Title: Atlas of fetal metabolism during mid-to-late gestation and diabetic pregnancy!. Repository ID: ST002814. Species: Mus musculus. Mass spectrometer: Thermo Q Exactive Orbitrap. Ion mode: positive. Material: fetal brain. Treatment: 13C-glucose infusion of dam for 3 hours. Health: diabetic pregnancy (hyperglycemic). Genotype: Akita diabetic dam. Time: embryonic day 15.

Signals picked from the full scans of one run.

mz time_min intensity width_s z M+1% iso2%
733.1053 10.37 9.9e4 13 1 28 -
273.1465 10.37 9.4e4 23 - - -
245.0757 10.37 6.7e4 13 - - -
104.1141 10.37 5.0e4 16 - - -
212.0716 10.37 4.2e4 17 - - -
104.0995 10.37 3.8e4 27 - - -
206.1513 10.37 3.7e4 23 - - -
285.0681 10.37 1.9e4 13 - - -
212.1479 10.37 1.7e4 16 - - -
270.0569 10.37 1.5e4 13 - - -
168.9890 10.37 1.4e4 13 - - -
384.0749 10.37 1.3e4 13 - - -
317.1526 10.37 8.0e3 47 - - -
248.0752 10.42 1.2e5 20 - - -
249.0705 10.42 7.5e4 16 - - -
397.1004 10.42 3.6e4 20 - - -
340.0261 10.42 1.0e4 14 - - -
104.0786 10.48 1.4e5 23 - - -
104.0945 10.48 1.3e5 17 - - -
142.9380 10.48 8.1e4 20 - - -
104.1361 10.48 6.5e4 23 - - -
137.9827 10.48 4.0e4 14 - - -
164.9198 10.48 1.9e4 17 - - -
176.9608 10.48 1.8e4 20 - - -
244.0223 10.48 1.7e4 14 - - -
260.0000 10.48 1.6e4 14 - - -
224.9776 10.48 1.2e4 14 - - -
198.9425 10.48 1.2e4 69 - - -
198.0964 10.48 8.4e3 100 - - -
104.0923 10.53 3.4e4 24 - - -
104.1226 10.53 1.6e4 20 - - -
104.1153 10.53 1.6e4 20 - - -
775.2083 10.59 4.2e4 30 1 48 -
529.9832 10.59 1.4e4 48 - - -
264.0525 10.59 1.0e4 34 - - -
484.9732 10.65 1.7e5 24 1 15 6
444.0293 10.65 1.7e5 24 1 11 -
547.9691 10.65 1.4e5 24 1 27 15
506.9558 10.65 1.0e5 28 1 13 -
523.9692 10.65 9.6e4 28 1 20 14
